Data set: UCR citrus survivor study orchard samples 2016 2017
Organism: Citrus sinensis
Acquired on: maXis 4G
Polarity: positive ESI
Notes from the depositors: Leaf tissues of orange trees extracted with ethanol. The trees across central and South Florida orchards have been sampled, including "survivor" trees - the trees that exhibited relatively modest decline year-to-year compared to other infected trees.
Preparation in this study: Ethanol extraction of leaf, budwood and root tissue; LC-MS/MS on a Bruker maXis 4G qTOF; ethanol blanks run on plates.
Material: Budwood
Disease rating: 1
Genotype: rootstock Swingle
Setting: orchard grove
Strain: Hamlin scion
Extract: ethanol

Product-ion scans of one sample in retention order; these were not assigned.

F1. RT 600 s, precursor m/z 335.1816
[335.1852, 100]  [333.1985, 7]  [332.3775, 8]
[329.8797, 8]  [317.9168, 12]  [317.2957, 7]
[310.8785, 7]  [290.9323, 8]  [279.0845, 16]
[272.8934, 8]  [267.8052, 7]  [261.0576, 32]
[245.8603, 11]  [243.0492, 9]  [242.2233, 11]
[241.2155, 41]  [233.0709, 6]  [226.9785, 11]
[221.0433, 6]  [218.9402, 10]  [215.0796, 8]
[203.0206, 14]  [187.0897, 7]  [186.0183, 12]
[177.0460, 14]  [157.0201, 6]  [155.0255, 7]
[149.0315, 6]  [140.9011, 10]  [133.0879, 6]
[128.1112, 10]  [123.0095, 6]  [119.0810, 6]
[97.0991, 10]  [91.9719, 8]  [79.0536, 9]

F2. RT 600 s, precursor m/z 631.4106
[614.3942, 5]  [613.4008, 22]  [535.8076, 4]
[506.8018, 6]  [485.2394, 4]  [431.2310, 25]
[427.3082, 22]  [380.7585, 4]  [373.1856, 13]
[245.1406, 35]  [242.2214, 12]  [241.2159, 100]
[227.1280, 6]  [187.0951, 12]  [183.1759, 8]
[129.0607, 5]  [112.0464, 5]

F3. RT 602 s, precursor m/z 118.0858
[118.0866, 100]  [117.9651, 13]  [116.9714, 6]
[116.9302, 4]

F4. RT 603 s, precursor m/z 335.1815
[335.1821, 100]  [332.2213, 53]  [331.2168, 70]
[325.6953, 14]  [323.3787, 31]  [321.1862, 17]
[314.9550, 15]  [313.2054, 71]  [312.2409, 16]
[306.1629, 35]  [303.2459, 49]  [299.2832, 18]
[296.9689, 15]  [294.2290, 16]  [294.1802, 17]
[286.8756, 15]  [280.0563, 21]  [264.1747, 15]
[262.8447, 18]  [245.1476, 19]  [241.2203, 62]
[229.1116, 22]  [226.2069, 14]  [221.0373, 22]
[215.1305, 16]  [205.0538, 16]  [200.9501, 20]
[186.0195, 16]  [183.1751, 18]  [153.1306, 24]
[139.0058, 17]  [125.1173, 14]  [123.1102, 24]
[113.1348, 19]  [95.0862, 54]  [85.0619, 22]

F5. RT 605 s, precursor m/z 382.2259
[382.2224, 7]  [380.2823, 13]  [376.9865, 11]
[373.2293, 11]  [372.2435, 8]  [362.0609, 7]
[361.0947, 13]  [359.2109, 20]  [349.2168, 8]
[337.8607, 13]  [334.2532, 8]  [331.2159, 100]
[328.1580, 7]  [326.1530, 9]  [325.1437, 33]
[319.3811, 7]  [317.2333, 6]  [313.2374, 11]
[313.2042, 15]  [313.1364, 10]  [307.1302, 8]
[305.1092, 8]  [271.0929, 7]  [269.0796, 7]
[250.9374, 11]  [243.2075, 7]  [213.0497, 12]
[193.0581, 14]  [187.1351, 7]  [186.1122, 9]
[171.1012, 8]  [167.1113, 7]  [163.0298, 7]
[161.1317, 8]  [85.1002, 7]  [79.0528, 10]

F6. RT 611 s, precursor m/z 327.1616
[327.1635, 100]  [302.1432, 7]  [297.1138, 29]
[297.0756, 5]  [286.9289, 8]  [285.1124, 9]
[285.0730, 6]  [284.9243, 6]  [284.2909, 6]
[282.9178, 5]  [282.1596, 8]  [282.1020, 6]
[280.9503, 7]  [272.1038, 8]  [271.0943, 8]
[269.1244, 7]  [268.0256, 6]  [261.8906, 10]
[261.8595, 5]  [259.0026, 7]  [253.9128, 6]
[241.0473, 5]  [240.0679, 5]  [227.0707, 8]
[220.8796, 5]  [210.1130, 5]  [209.9192, 5]
[207.8478, 7]  [203.0292, 7]  [200.0472, 5]
[183.0877, 8]  [171.0759, 5]  [169.0966, 5]
[131.0003, 5]  [117.9992, 5]  [84.9578, 5]

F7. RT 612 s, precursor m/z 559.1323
[559.1308, 100]  [557.2455, 5]  [556.4058, 4]
[517.7590, 4]  [514.7611, 5]  [514.2857, 6]
[508.7073, 9]  [508.0126, 5]  [500.4987, 7]
[472.7582, 4]  [468.3376, 5]  [467.2002, 4]
[451.5389, 4]  [446.1158, 5]  [439.7762, 4]
[423.1556, 4]  [387.7521, 4]  [375.1184, 7]
[373.1029, 8]  [372.1025, 6]  [362.4254, 4]
[358.2204, 4]  [357.0425, 5]  [355.0659, 4]
[331.8572, 5]  [301.0611, 6]  [299.0841, 6]
[293.9359, 5]  [285.0112, 7]  [282.0500, 5]
[238.8683, 6]  [225.0533, 9]  [207.0854, 7]
[206.8897, 5]  [194.8778, 5]  [190.0209, 5]

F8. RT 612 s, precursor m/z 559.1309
[559.1309, 100]  [557.3159, 4]  [554.6822, 4]
[541.5831, 5]  [531.7958, 4]  [521.0092, 4]
[517.2889, 3]  [516.1997, 3]  [515.3149, 4]
[514.7511, 4]  [506.5043, 5]  [489.8002, 4]
[488.4159, 6]  [483.2916, 5]  [476.9634, 4]
[469.1697, 3]  [459.1707, 6]  [454.5376, 3]
[449.8104, 4]  [446.7878, 4]  [445.2035, 4]
[391.0162, 4]  [384.8796, 5]  [379.2955, 4]
[374.0163, 5]  [373.7626, 5]  [373.1111, 3]
[357.0547, 3]  [341.2293, 6]  [289.8867, 6]
[260.8121, 3]  [245.0666, 4]  [243.9578, 5]
[221.9453, 3]  [177.1107, 7]  [147.1213, 4]

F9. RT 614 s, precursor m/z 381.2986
[381.2963, 100]  [379.7581, 5]  [378.7928, 14]
[377.8886, 5]  [373.2968, 8]  [364.7852, 5]
[359.1906, 6]  [357.1958, 15]  [341.8573, 5]
[341.2411, 8]  [340.3802, 5]  [339.1810, 10]
[333.8663, 6]  [324.2589, 5]  [318.7598, 5]
[270.1851, 6]  [260.0995, 6]  [252.2735, 5]
[251.2722, 5]  [240.1666, 6]  [239.0684, 7]
[237.1125, 5]  [235.9637, 5]  [231.9422, 9]
[231.1040, 6]  [230.0973, 6]  [229.0803, 4]
[221.1531, 5]  [221.1159, 5]  [219.2123, 5]
[189.0048, 11]  [186.9807, 5]  [185.0108, 12]
[165.0248, 5]  [154.9398, 5]  [81.0074, 4]

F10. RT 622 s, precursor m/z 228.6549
[226.1509, 23]  [217.1442, 93]  [214.0607, 96]
[213.0553, 100]  [211.0728, 17]  [189.0528, 24]
[188.0734, 20]  [187.0431, 19]  [185.0885, 22]
[176.0405, 12]  [175.0680, 22]  [175.0390, 91]
[168.0433, 12]  [167.0217, 17]  [164.9608, 15]
[164.0558, 19]  [163.9658, 18]  [163.8188, 19]
[155.0867, 28]  [155.0594, 19]  [154.0802, 29]
[149.0088, 57]  [120.0748, 17]  [109.1043, 35]

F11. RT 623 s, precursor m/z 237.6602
[226.1507, 100]  [217.1495, 36]  [215.1310, 10]
[208.1373, 9]  [192.9096, 8]  [191.0968, 7]
[190.0362, 6]  [185.0320, 6]  [167.0257, 24]
[159.0810, 9]  [149.0121, 49]  [131.0044, 35]
[119.0016, 7]  [116.9716, 9]  [109.1009, 7]
[97.1031, 9]

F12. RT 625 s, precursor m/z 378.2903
[378.2912, 100]  [376.3016, 3]  [360.3242, 3]
[360.2514, 12]  [359.3137, 13]  [359.2475, 18]
[359.1877, 3]  [359.1427, 3]  [355.2972, 4]
[355.1314, 5]  [346.1291, 10]  [342.1800, 3]
[341.3094, 15]  [341.2382, 8]  [337.0415, 3]
[336.7566, 4]  [335.1539, 4]  [332.8107, 3]
[323.2345, 3]  [313.1594, 5]  [296.0430, 7]
[284.0222, 4]  [276.0815, 5]  [267.2713, 12]
[259.0990, 3]  [249.2568, 3]  [241.9879, 5]
[223.0504, 12]  [149.0135, 13]  [137.1312, 5]
[121.0392, 7]

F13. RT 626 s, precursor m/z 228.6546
[227.0706, 32]  [217.1491, 23]  [214.0614, 35]
[213.0570, 75]  [211.0797, 18]  [201.0845, 27]
[200.0469, 25]  [191.9728, 25]  [187.0379, 28]
[187.0013, 24]  [186.0711, 22]  [185.1313, 19]
[185.0589, 35]  [179.9787, 18]  [176.0420, 22]
[175.0368, 100]  [173.0605, 26]  [167.0255, 15]
[158.0771, 18]  [155.0837, 19]  [149.0157, 23]
[132.0524, 26]  [115.0554, 17]  [111.1190, 25]
[100.0880, 27]  [90.9797, 19]

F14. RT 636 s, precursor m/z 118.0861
[118.0866, 100]  [94.9413, 6]

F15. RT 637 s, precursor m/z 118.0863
[118.0846, 100]  [115.9632, 4]  [95.0108, 5]
[76.9321, 8]

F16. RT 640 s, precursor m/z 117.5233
[115.5236, 100]  [85.0398, 88]

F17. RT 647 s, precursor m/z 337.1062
[337.1092, 100]  [335.2250, 10]  [335.1732, 25]
[319.2957, 19]  [310.8459, 10]  [308.1808, 8]
[306.1724, 7]  [301.2948, 14]  [298.8837, 5]
[291.8561, 10]  [273.8906, 5]  [270.8817, 10]
[269.9167, 9]  [265.1365, 13]  [254.9655, 9]
[254.2511, 9]  [252.9233, 14]  [238.1073, 7]
[234.8598, 7]  [170.1505, 9]  [167.0946, 14]
[151.1458, 9]  [127.8960, 6]  [97.1013, 7]
[84.0887, 12]

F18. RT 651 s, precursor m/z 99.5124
[98.0075, 30]  [97.0092, 100]  [88.0033, 22]

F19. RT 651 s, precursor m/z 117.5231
[94.9456, 100]  [90.0411, 83]  [76.9237, 96]

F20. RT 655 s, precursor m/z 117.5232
[108.5152, 85]  [106.5201, 100]

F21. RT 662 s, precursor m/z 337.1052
[337.1024, 100]  [329.8915, 9]  [313.8775, 6]
[308.8497, 8]  [306.8647, 10]  [293.8780, 10]
[290.9337, 9]  [288.8765, 6]  [279.2339, 8]
[246.8709, 10]  [230.9335, 17]  [224.8785, 12]
[212.9257, 8]  [206.9192, 11]  [199.0885, 12]
[198.0849, 10]  [195.0543, 13]  [172.0945, 9]
[134.9850, 12]

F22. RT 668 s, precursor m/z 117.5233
[76.9340, 100]  [74.9352, 83]

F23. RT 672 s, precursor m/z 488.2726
[488.2734, 100]  [472.0319, 3]  [467.3846, 4]
[459.8983, 3]  [449.8612, 4]  [445.0465, 4]
[439.8260, 3]  [354.1531, 3]  [351.1554, 3]
[349.6683, 5]  [349.1622, 5]  [336.1979, 5]
[336.1670, 4]  [335.1923, 49]  [318.1872, 6]
[317.1758, 11]  [313.2843, 3]  [309.0459, 3]
[305.0581, 6]  [297.0499, 7]  [297.0230, 3]
[293.0599, 3]  [261.2035, 3]  [261.0237, 3]
[243.2101, 5]  [201.0100, 3]  [197.1546, 3]
[186.1102, 5]  [175.1377, 3]  [170.0290, 5]
[165.0307, 3]  [164.1551, 3]  [121.0981, 3]
[99.0469, 3]  [93.0742, 6]  [79.0547, 5]

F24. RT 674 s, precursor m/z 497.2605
[495.5577, 58]  [495.2734, 61]  [494.9930, 74]
[475.0171, 53]  [451.0058, 74]  [448.8066, 71]
[448.7686, 55]  [443.6830, 37]  [436.3996, 42]
[416.7354, 50]  [410.7897, 45]  [405.2148, 50]
[404.1873, 84]  [402.8515, 74]  [398.7639, 61]
[380.9367, 53]  [368.9370, 45]  [338.1518, 50]
[337.1456, 74]  [335.2589, 100]  [335.1570, 55]
[330.8709, 50]  [302.8386, 95]  [270.0741, 39]
[268.7928, 45]  [263.0510, 61]  [215.0780, 55]
[211.8139, 47]  [209.0815, 39]  [188.9862, 58]
[175.0385, 29]  [173.0121, 45]  [155.0191, 42]

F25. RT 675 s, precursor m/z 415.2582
[415.2612, 12]  [406.2577, 10]  [405.2500, 15]
[404.2611, 18]  [403.7512, 80]  [402.7682, 7]
[398.3343, 7]  [396.7380, 15]  [395.7508, 23]
[395.2473, 24]  [395.1813, 10]  [394.7457, 100]
[393.2530, 32]  [367.7045, 7]  [359.8110, 9]
[356.2089, 10]  [355.1784, 7]  [352.7998, 8]
[348.8326, 9]  [346.8197, 12]  [339.1913, 11]
[311.1654, 9]  [297.1610, 11]  [250.2542, 7]
[248.0399, 9]  [240.0395, 9]  [220.9726, 8]
[216.0177, 7]  [195.0636, 9]  [159.0847, 8]
[157.0137, 10]  [145.0525, 7]  [143.0015, 8]
[112.9934, 9]  [109.0214, 10]  [80.9475, 7]

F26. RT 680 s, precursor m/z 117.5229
[115.9638, 94]  [94.9634, 100]  [94.9357, 89]

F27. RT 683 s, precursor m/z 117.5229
[94.9467, 100]

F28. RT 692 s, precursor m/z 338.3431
[338.3470, 100]  [330.0586, 7]  [328.2445, 5]
[325.2504, 14]  [324.0058, 6]  [322.3306, 16]
[321.3249, 7]  [313.8866, 14]  [261.2566, 12]
[258.8282, 9]  [254.8341, 7]  [240.2725, 8]
[198.8709, 7]  [170.1574, 14]  [156.1305, 10]
[149.1321, 12]  [125.0981, 11]  [83.0900, 7]
[80.9297, 11]

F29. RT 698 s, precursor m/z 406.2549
[397.2506, 8]  [396.2171, 10]  [395.7516, 15]
[395.2498, 12]  [394.7438, 100]  [387.2267, 22]
[386.7348, 12]  [386.4519, 8]  [386.2830, 9]
[386.2424, 47]  [385.9769, 8]  [385.8579, 8]
[385.7396, 76]  [384.7473, 25]  [384.2476, 7]
[384.1795, 7]  [343.1947, 7]  [272.0702, 6]
[262.2564, 11]  [260.0716, 6]  [242.0778, 12]
[231.0516, 8]  [226.0394, 6]  [225.1054, 6]
[216.0102, 11]  [206.0327, 8]  [202.0144, 6]
[195.0706, 6]  [183.0486, 11]  [178.0948, 7]
[167.0326, 7]  [161.0036, 7]  [145.0487, 19]
[136.9943, 7]  [127.0325, 8]  [82.0668, 8]

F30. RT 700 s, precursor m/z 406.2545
[406.2548, 16]  [397.2435, 22]  [396.2279, 10]
[395.7441, 26]  [395.6905, 8]  [395.2437, 23]
[394.7431, 100]  [389.8005, 9]  [387.7365, 10]
[387.2428, 13]  [386.7338, 21]  [386.4748, 9]
[386.2433, 29]  [385.7384, 74]  [385.2307, 10]
[384.7272, 7]  [384.1697, 8]  [319.1506, 7]
[296.0872, 7]  [262.2477, 8]  [236.1012, 6]
[228.0567, 10]  [226.0361, 8]  [222.0865, 6]
[183.0481, 11]  [172.0261, 7]  [154.9995, 6]
[145.0488, 6]  [127.0365, 7]  [109.0342, 9]
[106.9300, 6]  [97.1021, 11]  [97.0276, 13]
[96.9944, 8]  [85.0283, 15]  [83.0832, 7]

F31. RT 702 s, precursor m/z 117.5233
[114.0198, 100]  [100.0387, 50]  [76.9319, 82]

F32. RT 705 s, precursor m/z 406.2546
[397.2303, 9]  [396.2495, 41]  [395.7510, 19]
[394.7382, 100]  [386.7423, 36]  [386.2274, 20]
[385.7435, 25]  [383.8278, 13]  [376.2244, 20]
[368.3779, 9]  [356.1711, 9]  [354.1853, 9]
[332.8253, 15]  [332.0704, 9]  [315.0739, 11]
[283.8061, 9]  [245.9906, 11]  [238.0414, 9]
[229.0651, 13]  [226.0137, 10]  [225.1001, 12]
[224.9073, 9]  [221.1180, 10]  [214.0122, 8]
[181.0117, 12]  [171.9964, 9]  [171.0199, 20]
[167.0374, 15]  [161.0097, 8]  [154.9918, 10]
[153.9787, 10]  [141.9789, 10]  [99.0428, 12]
[97.0315, 13]  [93.0687, 11]  [84.0887, 9]

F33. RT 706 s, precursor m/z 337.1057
[335.3055, 92]  [333.9454, 48]  [313.8662, 76]
[312.8845, 84]  [310.9057, 92]  [310.8512, 96]
[308.9123, 64]  [308.7273, 60]  [306.8705, 76]
[289.9047, 80]  [288.8640, 72]  [272.8827, 96]
[254.0044, 68]  [252.8371, 84]  [245.0412, 92]
[240.2272, 76]  [235.0865, 100]  [97.1016, 64]

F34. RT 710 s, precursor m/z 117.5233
[76.9325, 100]

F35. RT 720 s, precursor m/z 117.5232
[104.0192, 100]  [88.9397, 62]

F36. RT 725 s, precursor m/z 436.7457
[417.2263, 18]  [416.7345, 16]  [416.2321, 52]
[366.7090, 21]  [346.8047, 15]  [338.1510, 19]
[337.1441, 17]  [335.2622, 14]  [335.1529, 50]
[310.9159, 14]  [287.1208, 37]  [286.1262, 100]
[267.0750, 16]  [265.1051, 14]  [261.2313, 23]
[257.0277, 14]  [251.0816, 13]  [244.9954, 19]
[240.0480, 14]  [219.0179, 18]  [205.0127, 14]
[203.0180, 17]  [198.9965, 21]  [197.0186, 14]
[171.9310, 17]  [168.1313, 13]  [167.0074, 13]
[157.0145, 15]  [150.9960, 20]  [123.1166, 19]
[121.1001, 21]  [95.0856, 26]  [93.0718, 15]
[83.0876, 27]  [81.0695, 30]  [76.0476, 13]

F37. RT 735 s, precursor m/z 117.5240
[94.9475, 61]  [92.9443, 44]  [74.9450, 100]

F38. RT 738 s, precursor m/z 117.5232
[94.9437, 100]

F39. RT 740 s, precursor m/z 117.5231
[115.9646, 80]  [107.0193, 72]  [94.9444, 100]
[92.9514, 64]  [76.9316, 38]

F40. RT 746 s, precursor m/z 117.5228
[103.9409, 42]  [101.0808, 60]  [100.0708, 35]
[99.0156, 68]  [94.9422, 100]  [76.9323, 67]
